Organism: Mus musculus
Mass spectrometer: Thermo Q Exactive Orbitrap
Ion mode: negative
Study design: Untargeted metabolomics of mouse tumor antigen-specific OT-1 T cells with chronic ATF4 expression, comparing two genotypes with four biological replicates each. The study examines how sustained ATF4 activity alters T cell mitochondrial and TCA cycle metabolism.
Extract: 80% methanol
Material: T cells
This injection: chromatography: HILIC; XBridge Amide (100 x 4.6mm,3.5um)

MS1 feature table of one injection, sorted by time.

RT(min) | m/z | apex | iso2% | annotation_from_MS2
4.61 | 142.0509 | 6.6e5 | - |
4.70 | 114.0560 | 5.6e5 | - |
4.79 | 61.0179 | 9.0e5 | - |
4.85 | 102.0196 | 7.8e5 | - |
4.87 | 75.0089 | 8.1e5 | - |
4.90 | 65.0144 | 1.1e6 | - |
5.07 | 102.0196 | 9.4e5 | - | C3H4NO3-
5.19 | 89.0246 | 2.1e7 | - |
5.27 | 87.0090 | 2.3e6 | - |
5.36 | 89.0247 | 1.9e7 | - |
5.36 | 114.0560 | 5.6e5 | - |
5.42 | 111.0200 | 8.4e5 | - |
5.42 | 88.0406 | 8.1e5 | - |
5.42 | 116.0354 | 8.0e5 | - |
5.47 | 87.0090 | 3.2e6 | - |
5.65 | 61.0180 | 8.8e5 | - |
5.65 | 74.0248 | 7.6e5 | - |
5.68 | 87.0090 | 3.2e6 | - |
5.73 | 87.0089 | 2.6e6 | - |
5.76 | 88.0406 | 8.9e5 | - | C3H6NO2-
5.76 | 117.0557 | 5.6e5 | - |
5.79 | 116.0354 | 8.0e5 | - |
5.79 | 75.0089 | 7.7e5 | - |
5.93 | 117.0557 | 1.0e6 | - |
5.93 | 74.0248 | 7.5e5 | - |
5.96 | 60.0171 | 1.8e6 | - |
5.96 | 61.0179 | 9.2e5 | - |
5.96 | 148.0438 | 8.6e5 | - |
5.99 | 119.0350 | 4.8e6 | - |
5.99 | 116.0355 | 7.2e5 | - |
6.08 | 75.0089 | 8.1e5 | - |
6.08 | 178.0510 | 7.0e5 | - |
6.11 | 89.0246 | 2.4e7 | - |
6.11 | 141.0169 | 4.9e6 | 1 |
6.11 | 60.0170 | 1.8e6 | - |
6.11 | 137.0356 | 1.1e6 | - |
6.14 | 130.0873 | 3.5e7 | - | C6H12NO2-
6.14 | 142.0509 | 6.8e5 | - |
6.14 | 134.8946 | 6.0e5 | - |
6.22 | 75.0089 | 8.3e5 | - |
6.28 | 197.8079 | 4.4e6 | 46 |
6.28 | 195.8109 | 3.6e6 | - |
6.28 | 160.8420 | 1.3e6 | - |
6.28 | 162.8391 | 1.2e6 | - |
6.40 | 144.0666 | 7.0e5 | - |
6.45 | 116.0353 | 1.1e6 | - |
6.48 | 70.9461 | 2.0e6 | - |
6.48 | 142.0509 | 9.4e5 | - |
6.51 | 75.0089 | 9.4e5 | - |
6.54 | 87.0090 | 8.8e5 | - |
6.57 | 89.0246 | 2.4e7 | - |
6.62 | 140.9759 | 2.4e6 | - |
6.65 | 144.0666 | 1.0e6 | - | C6H10NO3-
6.71 | 87.9729 | 2.0e6 | - |
6.77 | 72.9432 | 3.0e6 | - |
6.82 | 89.0247 | 1.8e7 | - |
6.82 | 116.0353 | 1.5e6 | - |
6.82 | 329.4828 | 6.8e5 | - |
6.82 | 301.9825 | 5.1e5 | - |
6.85 | 70.9461 | 4.8e6 | - |
6.85 | 140.9759 | 3.6e6 | - |
6.85 | 142.9729 | 3.5e6 | - |
6.85 | 72.9432 | 3.4e6 | - |
6.85 | 195.9761 | 3.0e6 | - |
6.85 | 87.9729 | 2.4e6 | - |
6.85 | 193.9791 | 2.2e6 | - |
6.85 | 94.9905 | 2.1e6 | 38 |
6.85 | 89.9698 | 1.7e6 | - |
6.85 | 197.9732 | 1.4e6 | - |
6.85 | 144.9700 | 1.1e6 | - |
6.85 | 248.9792 | 6.6e5 | - |
6.85 | 123.9493 | 6.6e5 | - |
6.85 | 330.4812 | 6.4e5 | - |
6.85 | 328.4842 | 6.2e5 | - |
6.85 | 125.9464 | 6.1e5 | - |
6.85 | 356.9830 | 5.6e5 | - |
6.85 | 74.9403 | 5.6e5 | - |
6.88 | 128.0353 | 5.3e7 | - |
6.88 | 164.0121 | 2.4e6 | 34 |
6.97 | 144.0666 | 1.3e6 | - | C6H10NO3-
6.97 | 110.8989 | 9.9e5 | - |
6.97 | 105.0192 | 6.6e5 | - | C3H5O4-
6.99 | 158.0822 | 3.2e6 | - |
6.99 | 142.0509 | 1.9e6 | - |
6.99 | 116.0353 | 1.7e6 | - |
6.99 | 108.9019 | 1.4e6 | - |
6.99 | 149.0277 | 1.2e6 | - |
6.99 | 172.0979 | 7.6e5 | - |
6.99 | 133.0505 | 6.8e5 | - |
7.02 | 89.0246 | 6.3e7 | - |
7.02 | 129.0557 | 6.4e6 | - |
7.02 | 121.0295 | 3.0e6 | - |
7.02 | 102.0196 | 1.7e6 | - | C3H4NO3-
7.05 | 125.0011 | 6.6e6 | 78 |
7.08 | 89.0280 | 2.8e6 | 96 |
7.08 | 89.0214 | 2.3e6 | - |
7.08 | 89.0288 | 1.0e6 | - |
7.08 | 89.0465 | 8.8e5 | - |
7.08 | 128.0383 | 7.3e5 | - |
7.08 | 89.0297 | 6.9e5 | - |
7.11 | 89.0246 | 4.8e8 | 1 |
7.11 | 90.0277 | 1.6e7 | - |
7.11 | 125.0010 | 1.5e7 | 35 |
7.11 | 179.0561 | 3.2e6 | 2 |
7.11 | 162.9569 | 1.0e6 | - |
7.11 | 217.0117 | 8.7e5 | - |
7.11 | 130.0509 | 8.5e5 | - |
7.11 | 146.9830 | 7.4e5 | - |
7.14 | 187.0419 | 2.4e7 | 1 |
7.14 | 186.0455 | 5.7e6 | 24 |
7.14 | 89.0274 | 3.0e6 | 92 |
7.14 | 89.1125 | 1.9e6 | - |
7.14 | 89.0475 | 1.8e6 | - |
7.14 | 88.9361 | 1.6e6 | - |
7.14 | 134.8946 | 1.1e6 | - |
7.14 | 221.0121 | 9.7e5 | - |
7.14 | 89.0157 | 8.3e5 | - |
7.14 | 111.0199 | 7.7e5 | - | C4H3N2O2-
7.14 | 155.0098 | 7.2e5 | - | C5H3N2O4-
7.14 | 293.0332 | 6.6e5 | - |
7.14 | 201.0380 | 6.1e5 | - |
7.14 | 89.0201 | 5.8e5 | - |
7.16 | 89.0217 | 3.1e6 | - |
7.16 | 89.0024 | 1.3e6 | - |
7.16 | 87.0090 | 1.1e6 | - |
7.16 | 197.8078 | 7.3e5 | - |
7.16 | 171.0274 | 7.0e5 | - |
7.16 | 89.0145 | 6.5e5 | - |
7.19 | 89.0478 | 9.9e5 | - |
7.19 | 89.0346 | 5.1e5 | - |
7.22 | 89.0246 | 1.9e8 | - |
7.22 | 130.0509 | 3.2e6 | - |
7.22 | 165.0193 | 2.5e6 | - |
7.25 | 60.0170 | 1.1e6 | - |
7.25 | 103.0400 | 6.6e5 | - | C4H7O3-
7.28 | 218.1032 | 9.5e6 | 1 | pantothenic acid, C9H17NO5 [M-H]-
7.28 | 254.0799 | 3.4e6 | 29 |
7.28 | 131.0906 | 1.2e6 | - |
7.31 | 96.9696 | 6.9e5 | - |
7.33 | 116.0353 | 1.3e6 | - |
7.39 | 129.0387 | 1.7e6 | - |
7.39 | 146.0458 | 9.6e5 | - |
7.42 | 116.9724 | 5.1e5 | - |
7.45 | 156.9908 | 4.8e6 | - |
7.45 | 121.0295 | 3.5e6 | - |
7.45 | 160.0615 | 1.4e6 | - |
7.45 | 142.0509 | 1.4e6 | - |
7.45 | 60.0171 | 1.4e6 | - |
7.45 | 116.0353 | 1.4e6 | - |
7.48 | 132.9463 | 6.5e5 | - |
7.56 | 130.0510 | 8.6e5 | - |
7.62 | 87.0090 | 9.4e5 | - |
7.62 | 137.0356 | 5.8e5 | - |
7.68 | 102.0196 | 1.0e6 | - |
7.71 | 89.0246 | 5.7e7 | - |
7.71 | 75.0089 | 1.5e6 | - |
7.76 | 211.0013 | 8.5e5 | - |
7.79 | 128.0353 | 9.6e7 | 1 |
7.79 | 146.0458 | 9.8e6 | 1 |
7.79 | 257.0778 | 1.8e6 | - | C10H13N2O6-
7.79 | 60.0171 | 1.4e6 | - |
7.79 | 164.0120 | 9.6e5 | 31 |
7.82 | 128.0314 | 6.8e5 | - |
7.82 | 128.0305 | 6.7e5 | - |
7.82 | 171.0662 | 6.1e5 | - |
7.85 | 121.0295 | 3.2e6 | - |
7.85 | 187.0975 | 1.1e6 | - |
7.88 | 287.0520 | 1.2e6 | - |
7.93 | 90.0278 | 1.7e6 | - |
7.96 | 130.0872 | 3.1e7 | - | C6H12NO2-
7.99 | 135.0298 | 3.5e6 | - |
7.99 | 142.0509 | 1.2e6 | - |
8.05 | 96.9696 | 9.7e5 | - |
8.16 | 116.0354 | 1.1e6 | - |
8.19 | 148.0438 | 1.3e6 | 4 |
8.19 | 92.0345 | 5.4e5 | - |
8.22 | 87.0090 | 9.7e5 | - |
8.28 | 73.0296 | 5.6e5 | - |
8.31 | 215.0327 | 2.1e6 | 29 |
8.42 | 89.0246 | 4.9e7 | - |
8.45 | 131.0349 | 2.9e6 | - |
8.48 | 116.0353 | 1.0e6 | - |
8.53 | 129.0193 | 6.8e6 | - |
8.56 | 85.0298 | 8.4e5 | - |
8.59 | 237.0913 | 4.1e6 | 4 |
8.62 | 103.0036 | 2.3e6 | - |
8.62 | 130.0510 | 5.2e5 | - |
8.65 | 130.0872 | 3.2e7 | - |
8.65 | 135.0298 | 4.3e6 | - |
8.65 | 92.0345 | 5.7e5 | - |
8.67 | 119.0349 | 5.1e6 | - |
8.70 | 124.0073 | 4.8e7 | 4 |
8.73 | 121.0295 | 2.5e6 | - |
8.73 | 249.0219 | 2.2e6 | 8 |
8.76 | 306.0863 | 5.9e5 | - |
8.79 | 135.0298 | 1.7e6 | - |
8.82 | 181.0718 | 2.0e6 | - | C6H14O6 [M-H]-
8.84 | 217.0483 | 2.2e6 | 30 |
8.84 | 90.0278 | 1.7e6 | - |
8.84 | 161.0455 | 1.2e6 | - |
